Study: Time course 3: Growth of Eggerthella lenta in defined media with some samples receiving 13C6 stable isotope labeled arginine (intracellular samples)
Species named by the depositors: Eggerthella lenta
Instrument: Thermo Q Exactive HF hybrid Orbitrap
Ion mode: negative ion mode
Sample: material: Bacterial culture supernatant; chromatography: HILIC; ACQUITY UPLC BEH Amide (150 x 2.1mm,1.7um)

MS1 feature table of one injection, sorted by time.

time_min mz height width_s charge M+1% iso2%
8.38 162.9312 9.8e3 60 - - -
8.39 103.9766 7.3e3 32 - - -
8.40 91.0004 2.3e4 17 - - -
8.40 146.9592 1.1e4 3 - - -
8.40 231.9183 1.0e4 11 - - -
8.40 170.0459 8.8e3 24 - - -
8.42 186.9341 1.7e4 45 - - -
8.42 95.9762 8.8e3 27 - - -
8.42 324.9085 6.8e3 8 - - -
8.43 170.8710 1.7e4 72 - - -
8.43 236.8706 8.3e3 37 - - -
8.43 147.9401 7.9e3 22 - - -
8.44 248.8874 1.2e4 47 - - -
8.44 130.9923 1.1e4 26 - - -
8.44 78.9860 7.4e3 13 - - -
8.47 136.8632 7.3e4 86 - - -
8.47 207.9187 5.8e4 89 - - -
8.47 115.8973 4.1e4 19 - - -
8.47 91.0068 3.3e4 15 - - -
8.47 367.9069 2.6e4 35 - - -
8.47 61.9792 2.6e4 44 - - -
8.47 146.9335 2.5e4 12 - - -
8.47 116.9962 1.6e4 30 - - -
8.47 231.8697 1.4e4 24 - - -
8.47 272.8833 1.1e4 14 - - -
8.47 128.0087 1.1e4 27 - - -
8.47 158.0460 1.1e4 54 - - -
8.47 212.9895 9.4e3 6 - - -
8.47 90.0279 8.6e3 11 - - -
8.47 113.0246 8.2e3 8 - - -
8.47 249.9422 8.1e3 5 - - -
8.47 189.0882 7.5e3 13 - - -
8.47 410.8241 6.8e3 22 - - -
8.47 351.8680 6.7e3 13 - - -
8.48 129.0558 7.4e4 36 - - -
8.48 299.9194 7.2e4 52 - - -
8.48 349.8679 2.2e4 36 - - -
8.48 275.9062 2.2e4 82 - - -
8.48 343.8939 1.6e4 77 - - -
8.48 110.9339 1.4e4 64 - - -
8.48 126.8811 1.2e4 35 - - -
8.48 325.8445 1.2e4 50 - - -
8.48 348.8597 1.0e4 53 - - -
8.49 91.0202 5.4e4 11 - - -
8.49 117.0432 1.8e4 8 - - -
8.49 146.9719 1.4e4 8 - - -
8.49 128.0376 1.3e4 11 - - -
8.49 128.0620 1.3e4 15 - - -
8.49 138.0197 1.0e4 5 - - -
8.49 122.0248 1.0e4 24 - - -
8.49 239.8716 9.8e3 17 - - -
8.49 175.8874 6.8e3 27 - - -
8.50 146.9686 2.7e4 11 - - -
8.50 116.9305 2.0e4 14 - - -
8.50 115.9262 2.0e4 6 - - -
8.50 116.9332 1.1e4 5 - - -
8.52 180.8997 5.1e4 93 - - -
8.52 147.0000 2.2e4 13 - - -
8.52 144.9569 1.7e4 10 - - -
8.52 113.0086 1.5e4 5 - - -
8.52 74.0248 1.5e4 5 - - -
8.52 100.9051 1.2e4 26 - - -
8.52 189.9404 9.7e3 11 - - -
8.52 540.8220 8.7e3 27 - - -
8.52 186.9058 8.5e3 24 - - -
8.52 303.8963 7.8e3 27 - - -
8.52 205.8398 7.5e3 5 - - -
8.52 211.9147 7.4e3 11 - - -
8.52 158.9390 7.1e3 18 - - -
8.53 160.8421 2.1e4 57 - - -
8.53 115.9162 1.8e4 10 - - -
8.53 146.9590 1.3e4 13 - - -
8.54 90.9875 5.4e4 19 - - -
8.56 171.8316 3.9e4 92 - - -
8.56 241.8993 9.2e3 37 - - -
8.56 435.8946 8.9e3 10 - - -
8.56 339.8389 8.8e3 41 - - -
8.56 199.8869 7.1e3 7 - - -
8.58 167.8368 7.1e4 90 - - -
8.58 215.8769 6.9e4 93 - - -
8.58 255.8224 5.9e4 19 - - -
8.58 214.8800 4.6e4 75 - - -
8.58 243.8995 4.5e4 87 - - -
8.58 265.8511 3.0e4 33 - - -
8.58 188.9417 2.7e4 46 - - -
8.58 411.9828 2.5e4 5 - - -
8.58 162.8392 2.3e4 61 - - -
8.58 267.8483 2.2e4 29 - - -
8.58 226.9094 2.1e4 55 - - -
8.58 136.9099 1.9e4 89 - - -
8.58 390.8710 1.9e4 44 - - -
8.58 212.1326 1.5e4 39 - - -
8.58 218.8767 1.3e4 43 - - -
8.58 198.8508 1.2e4 46 - - -
8.58 327.8596 1.1e4 42 - - -
8.58 198.8744 7.8e3 9 - - -
8.58 249.9224 7.2e3 8 - - -
8.58 277.8286 6.9e3 4 - - -
8.59 229.9374 7.4e4 47 - - -
8.59 248.9221 5.6e4 37 - - -
8.59 257.8195 5.5e4 26 - - -
8.59 315.8335 4.0e4 12 - - -
8.59 317.8305 2.5e4 13 - - -
8.59 341.9999 2.3e4 4 - - -
8.59 219.8456 2.1e4 27 - - -
8.59 216.8810 2.0e4 10 - - -
8.59 211.8856 1.3e4 18 - - -
8.59 234.8509 1.1e4 32 - - -
8.59 368.8581 1.0e4 47 - - -
8.59 221.9031 9.7e3 52 - - -
8.59 173.9684 8.5e3 48 - - -
8.59 242.1765 7.8e3 12 - - -
8.59 164.8362 7.7e3 21 - - -
8.61 104.0354 6.3e4 17 - - -
8.61 115.9242 3.0e4 7 - - -
8.61 116.0589 9.9e3 28 - - -
8.61 223.8725 8.6e3 24 - - -
8.61 277.8769 7.3e3 14 - - -
8.62 172.0228 2.1e4 6 - - -
8.62 259.8164 1.8e4 11 - - -
8.62 115.9161 1.6e4 11 - - -
8.62 216.8764 1.1e4 27 - - -
8.62 196.9029 1.1e4 25 - - -
8.62 174.8288 9.1e3 18 - - -
8.63 91.0192 5.2e4 9 - - -
8.63 115.9430 3.7e4 9 - - -
8.63 146.9981 2.6e4 12 - - -
8.63 189.8580 2.6e4 38 - - -
8.63 61.9974 2.5e4 7 - - -
8.63 197.8523 1.7e4 34 - - -
8.63 146.9717 1.6e4 16 - - -
8.63 221.8426 1.5e4 9 - - -
8.63 128.8781 9.0e3 4 - - -
8.63 279.8568 7.7e3 9 - - -
8.63 184.8686 7.7e3 34 - - -
8.65 170.8334 4.5e4 39 - - -
8.65 187.8611 3.8e4 56 - - -
8.65 172.8303 2.2e4 41 - - -
8.65 135.0107 1.7e4 49 - - -
8.65 98.9492 1.6e4 93 - - -
8.66 257.8568 1.3e4 40 - - -
8.66 103.9767 8.1e3 18 - - -
8.67 61.9793 2.4e4 44 - - -
8.67 100.9153 1.7e4 13 - - -
8.67 212.0162 1.1e4 11 - - -
8.68 136.0405 7.8e3 8 - - -
8.70 88.0041 2.6e4 155 - - -
8.70 147.9630 1.8e4 44 - - -
8.70 149.0647 1.4e4 4 - - -
8.70 404.8472 7.5e3 14 - - -
8.70 82.9720 7.3e3 20 - - -
8.71 146.9591 1.3e4 5 - - -
8.71 175.9088 6.8e3 8 - - -
8.72 384.8623 1.1e4 34 - - -
8.72 212.0635 1.1e4 39 - - -
8.72 105.0194 7.9e3 36 - - -
8.76 89.0053 1.5e4 63 - - -
8.76 131.0826 6.8e3 10 - - -
8.77 197.9633 6.3e4 80 - - -
8.77 174.0885 1.9e4 5 - - -
8.77 195.8554 1.5e4 34 - - -
8.77 128.0087 1.2e4 52 - - -
8.77 342.8740 7.0e3 7 - - -
8.79 119.9470 8.4e4 72 - - -
8.79 115.9159 1.6e4 27 - - -
8.79 215.8688 1.5e4 35 - - -
8.79 340.8363 1.1e4 8 - - -
8.79 212.9895 8.7e3 25 - - -
8.79 211.9147 8.2e3 29 - - -
8.79 186.8656 7.6e3 13 - - -
8.80 172.8680 1.3e4 8 - - -
8.80 100.9051 1.2e4 16 - - -
8.80 119.0239 9.4e3 14 - - -
8.80 259.9191 7.0e3 5 - - -
8.80 100.9378 6.9e3 7 - - -
8.82 95.0252 8.5e3 47 - - -
8.82 91.0096 8.0e3 16 - - -
8.82 152.9255 7.6e3 33 - - -
8.82 290.8540 7.4e3 34 - - -
8.82 231.9947 7.0e3 9 - - -
8.84 130.0591 7.8e3 19 - - -
8.84 230.9013 7.3e3 11 - - -
8.84 124.9841 6.8e3 13 - - -
8.86 91.0193 4.4e4 8 - - -
8.86 144.9552 1.6e4 19 - - -
8.86 138.8602 1.4e4 63 - - -
8.86 199.8869 7.9e3 21 - - -
8.86 217.9011 7.5e3 24 - - -
8.88 255.1354 6.7e3 24 - - -
8.89 231.8707 8.8e3 15 - - -
8.89 242.8734 8.1e3 16 - - -
8.89 186.9058 7.3e3 46 - - -
8.90 163.9289 1.2e4 38 - - -
8.91 167.9973 3.2e4 4 - - -
8.91 212.0167 1.3e4 7 - - -
8.91 163.8821 7.2e3 29 - - -
8.92 168.8364 2.5e4 45 - - -
8.92 92.9289 1.1e4 28 - - -
8.92 116.9329 1.0e4 19 - - -
8.94 115.9434 3.6e4 18 - - -
8.94 146.9980 2.7e4 19 - - -
8.94 128.0376 1.2e4 12 - - -
8.95 116.9525 2.1e4 9 - - -
8.95 113.0083 1.5e4 5 - - -
8.95 212.1333 1.4e4 24 - - -
8.95 128.0627 1.2e4 27 - - -
8.95 238.9131 9.7e3 32 - - -
8.95 231.9427 7.7e3 6 - - -
8.95 310.9312 7.2e3 11 - - -
8.95 101.9242 6.8e3 13 - - -
8.96 115.8989 2.8e4 11 - - -
8.96 144.8933 1.2e4 18 - - -
8.96 306.9195 8.6e3 46 - - -
8.99 148.9702 2.6e4 66 - - -
8.99 100.9353 1.4e4 5 - - -
8.99 117.0217 1.4e4 5 - - -
8.99 124.0403 7.6e3 26 - - -
8.99 354.8289 7.3e3 11 - - -
9.00 411.8816 1.4e4 38 - - -
9.00 215.0101 8.4e3 56 - - -
9.01 201.9063 8.0e4 99 - - -
9.01 146.9686 3.3e4 11 - - -
9.01 121.9441 2.8e4 98 - - -
9.01 212.1300 1.5e4 9 - - -
9.01 100.9049 8.4e3 9 - - -
9.03 146.9997 2.5e4 8 - - -
9.03 100.9530 1.5e4 11 - - -
9.03 143.0351 8.8e3 6 - - -
9.03 375.8786 8.5e3 9 - - -
9.03 185.0933 7.4e3 7 - - -
9.04 242.9002 7.1e3 8 - - -
9.05 116.0133 1.0e4 13 - - -
9.05 95.9762 8.5e3 12 - - -
9.05 168.9811 7.2e3 12 - - -
9.05 385.8737 6.7e3 12 - - -
9.07 112.9903 8.7e3 13 - - -
9.07 277.9066 7.1e3 35 - - -
9.08 148.0438 3.7e4 165 - - -
9.08 117.0435 1.2e4 8 - - -
9.08 100.9050 1.1e4 12 - - -
9.08 135.9025 7.4e3 12 - - -
9.08 221.9030 6.8e3 25 - - -
9.08 221.8748 6.7e3 18 - - -
9.09 146.9591 1.3e4 6 - - -
9.09 340.8364 7.6e3 10 - - -
9.09 339.9043 7.3e3 37 - - -
9.09 173.9218 7.1e3 11 - - -
9.09 112.0517 6.7e3 27 - - -
9.11 115.8975 3.4e4 14 - - -
9.11 116.9051 2.1e4 8 - - -
9.11 112.9641 1.6e4 30 - - -
9.11 144.8908 1.5e4 22 - - -
9.11 212.0195 1.5e4 40 - - -
9.11 100.9150 1.4e4 30 - - -
9.12 146.9322 2.5e4 16 - - -
9.13 91.0087 1.4e4 5 - - -
9.13 155.0463 7.0e3 8 - - -
9.14 144.9262 1.3e4 7 - - -
9.14 161.9356 1.0e4 48 - - -
9.16 91.0203 4.5e4 4 - - -
9.16 115.9445 2.8e4 3 - - -
9.16 61.9975 2.3e4 4 - - -
9.16 113.0087 1.5e4 5 - - -
9.16 115.9159 1.2e4 18 - - -
9.17 146.9686 3.0e4 7 1 15 -
9.17 116.9306 2.1e4 8 - - -
9.17 91.0002 1.7e4 9 - - -
9.18 146.9727 1.4e4 12 - - -
9.18 116.9336 1.0e4 8 - - -
9.18 216.8763 7.7e3 20 - - -
9.20 152.0024 2.2e4 5 - - -
9.20 349.8593 8.6e3 37 - - -
9.20 92.9290 7.5e3 10 - - -
9.22 61.9971 2.5e4 20 - - -
9.23 100.9358 1.4e4 6 - - -
9.23 100.9161 9.8e3 9 - - -
9.23 322.8407 7.3e3 19 - - -
9.25 146.9230 2.2e4 10 - - -
9.25 196.9030 1.0e4 16 - - -
9.25 146.9592 1.0e4 9 - - -
9.25 128.0098 9.0e3 10 - - -
9.25 244.8983 7.6e3 54 - - -
9.26 91.0201 4.2e4 3 - - -
9.26 281.8725 2.3e4 36 - - -
9.26 212.0635 8.8e3 5 - - -
9.27 113.0086 1.4e4 27 - - -
9.27 112.9648 1.2e4 7 - - -
9.29 300.9322 1.5e4 26 - - -
9.29 212.1297 1.3e4 5 - - -
9.29 100.9050 8.3e3 12 - - -
9.29 390.9018 8.2e3 32 - - -
9.30 146.9693 1.7e4 4 - - -
9.30 322.9142 1.7e4 41 - - -
9.30 116.9311 1.3e4 5 - - -
9.30 271.9168 1.0e4 16 - - -
9.31 212.0163 1.2e4 18 - - -
9.31 91.0085 9.5e3 14 - - -
9.32 400.8572 1.3e4 37 - - -
9.32 254.8535 9.8e3 31 - - -
9.32 402.8575 7.5e3 10 - - -
9.34 152.9046 1.1e4 23 - - -
9.34 217.8542 1.1e4 25 - - -
9.34 311.8617 6.8e3 21 - - -
9.35 78.9591 7.4e4 9 - - -
9.35 284.9161 4.3e4 21 - - -
9.35 332.8697 3.7e4 28 - - -
9.35 154.9284 3.4e4 30 - - -
9.35 249.9349 1.5e4 31 - - -
9.35 414.8312 1.1e4 18 - - -
9.35 309.8799 1.1e4 5 - - -
9.35 406.8234 1.0e4 24 - - -
9.35 404.8754 1.0e4 17 - - -
9.35 279.9244 9.9e3 21 - - -
9.35 340.8363 8.0e3 13 - - -
9.35 333.8440 7.0e3 10 - - -
9.36 236.8876 2.0e4 28 - - -
9.36 237.8978 1.7e4 29 - - -
9.36 115.9157 1.1e4 5 - - -
9.36 434.8649 1.0e4 18 - - -
9.36 274.8874 8.7e3 20 - - -
9.36 98.9738 7.5e3 8 - - -
9.36 226.9278 7.1e3 23 - - -
9.38 115.8989 2.1e4 5 - - -
9.38 116.9064 1.6e4 9 - - -
9.38 96.9868 1.3e4 12 - - -
9.38 384.8414 1.3e4 20 - - -
9.38 112.9646 1.3e4 6 - - -
9.38 306.8982 1.2e4 17 - - -
9.38 222.9159 9.3e3 17 - - -
9.38 291.8748 7.0e3 25 - - -
9.39 336.8877 3.4e4 19 - - -
9.39 197.8951 1.2e4 20 - - -
9.39 296.8201 1.2e4 16 - - -
9.39 368.8253 7.5e3 19 - - -
9.40 316.8537 4.2e4 21 - - -
9.40 294.8716 2.2e4 20 - - -
9.40 155.8657 1.9e4 30 - - -
9.40 171.9106 1.6e4 46 - - -
9.40 179.8923 1.4e4 19 - - -
9.40 292.9238 1.3e4 17 - - -
9.40 96.9527 1.2e4 13 - - -
9.40 142.9751 1.1e4 22 - - -
9.42 153.8686 2.9e4 43 - - -
9.42 304.8751 1.2e4 28 - - -
9.42 162.9139 6.9e3 26 - - -
9.43 176.9361 3.4e4 20 - - -
9.43 186.8658 9.8e3 26 - - -
9.43 174.9470 7.6e3 17 - - -
9.44 254.9267 3.5e4 28 - - -
9.44 159.9653 2.8e4 16 - - -
9.44 173.1045 2.5e4 5 - - -
9.44 352.9037 2.1e4 20 - - -
9.44 198.9179 1.6e4 17 - - -
9.44 179.1247 1.6e4 6 - - -
9.44 412.8830 1.4e4 13 - - -
9.44 436.8134 1.2e4 18 - - -
9.44 338.8358 1.2e4 22 - - -
9.44 100.9052 7.7e3 10 - - -
9.44 311.8518 7.7e3 20 - - -
9.44 186.0773 7.2e3 20 - - -
9.44 132.9463 7.1e3 19 - - -
9.44 194.9006 6.9e3 12 - - -
9.46 314.9057 4.5e4 16 - - -
9.46 242.9001 1.3e4 19 - - -
9.46 305.8855 1.0e4 24 - - -
9.46 241.8923 9.8e3 45 - - -
9.46 374.8859 8.6e3 16 - - -
9.46 284.8425 7.7e3 14 - - -
9.46 185.9475 7.4e3 17 - - -
9.46 178.8845 7.2e3 17 - - -
9.47 212.1298 1.3e4 10 - - -
9.47 113.0245 7.7e3 25 - - -
9.49 156.9254 1.3e4 20 - - -
9.49 421.8657 9.0e3 19 - - -
9.49 214.0812 8.5e3 14 - - -
9.49 346.8432 6.8e3 21 - - -
9.51 96.9519 1.3e4 19 - - -
9.51 310.8877 1.2e4 37 - - -
9.51 100.9152 1.1e4 9 - - -
9.51 128.0092 1.1e4 13 - - -
9.51 456.8470 8.7e3 17 - - -
9.51 183.0824 7.1e3 33 - - -
9.52 232.9446 6.2e4 28 - - -
9.52 115.8976 2.8e4 10 - - -
9.52 61.9792 2.7e4 11 - - -
9.52 301.9064 2.3e4 24 - - -
9.52 116.9050 2.0e4 13 - - -
9.52 91.0003 1.8e4 14 - - -
9.52 116.9963 1.6e4 13 - - -
9.52 144.8917 1.2e4 9 - - -
9.52 275.8800 6.8e3 3 - - -
9.52 369.8940 6.8e3 17 - - -
9.55 264.8821 4.7e4 34 - - -
9.55 146.9687 1.6e4 10 - - -
9.56 115.9250 2.4e4 11 - - -
9.56 100.9364 1.0e4 9 - - -
9.56 62.9854 7.2e3 19 - - -
9.57 146.9725 9.1e3 18 - - -
9.57 146.9715 8.0e3 6 - - -
9.58 91.0201 4.7e4 12 - - -
